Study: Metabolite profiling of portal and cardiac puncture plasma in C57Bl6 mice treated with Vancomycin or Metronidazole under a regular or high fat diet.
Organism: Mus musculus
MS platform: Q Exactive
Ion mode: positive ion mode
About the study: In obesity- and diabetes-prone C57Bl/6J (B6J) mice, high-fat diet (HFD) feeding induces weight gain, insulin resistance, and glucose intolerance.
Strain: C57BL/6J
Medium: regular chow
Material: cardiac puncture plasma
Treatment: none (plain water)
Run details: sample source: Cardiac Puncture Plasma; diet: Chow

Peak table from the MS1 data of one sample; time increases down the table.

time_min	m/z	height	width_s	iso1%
4.86	640.531	3.3e5	2	-
4.86	533.501	2.9e5	5	-
4.86	198.184	2.3e5	2	-
4.87	139.053	2.8e5	4	-
4.88	408.460	4.1e5	3	-
4.89	79.016	2.2e6	2	-
4.89	199.099	1.9e6	9	-
4.90	271.090	1.3e6	7	-
4.90	387.065	1.1e6	3	-
4.90	160.134	4.8e5	3	-
4.91	390.102	1.9e5	3	-
4.92	138.048	8.0e5	9	-
4.93	386.143	6.2e5	4	-
4.93	640.533	2.9e5	3	-
4.94	160.133	2.8e5	3	-
4.95	291.068	7.8e5	2	-
4.95	533.322	5.0e5	2	-
4.96	200.100	3.4e5	2	-
4.96	383.113	6.9e5	2	-
4.96	219.025	4.5e5	2	-
4.96	109.028	3.8e5	7	-
4.97	163.059	1.8e6	12	6
4.97	244.077	1.2e6	3	-
4.97	259.102	3.1e5	3	-
4.97	290.074	2.6e5	3	-
4.97	127.038	1.6e6	8	7
4.97	366.099	5.6e5	7	-
4.97	365.102	5.0e5	1	-
4.97	410.048	3.2e5	3	-
4.97	146.052	2.7e5	4	-
4.98	85.028	2.3e6	9	-
4.98	204.085	2.9e5	3	-
4.98	169.027	2.8e5	2	-
4.98	97.028	1.3e6	7	-
4.98	360.147	4.5e5	2	-
4.98	144.065	3.9e5	9	-
4.98	126.021	2.3e5	1	-
4.99	162.075	9.5e5	10	-
4.99	177.065	2.8e5	2	-
4.99	275.991	2.7e5	3	-
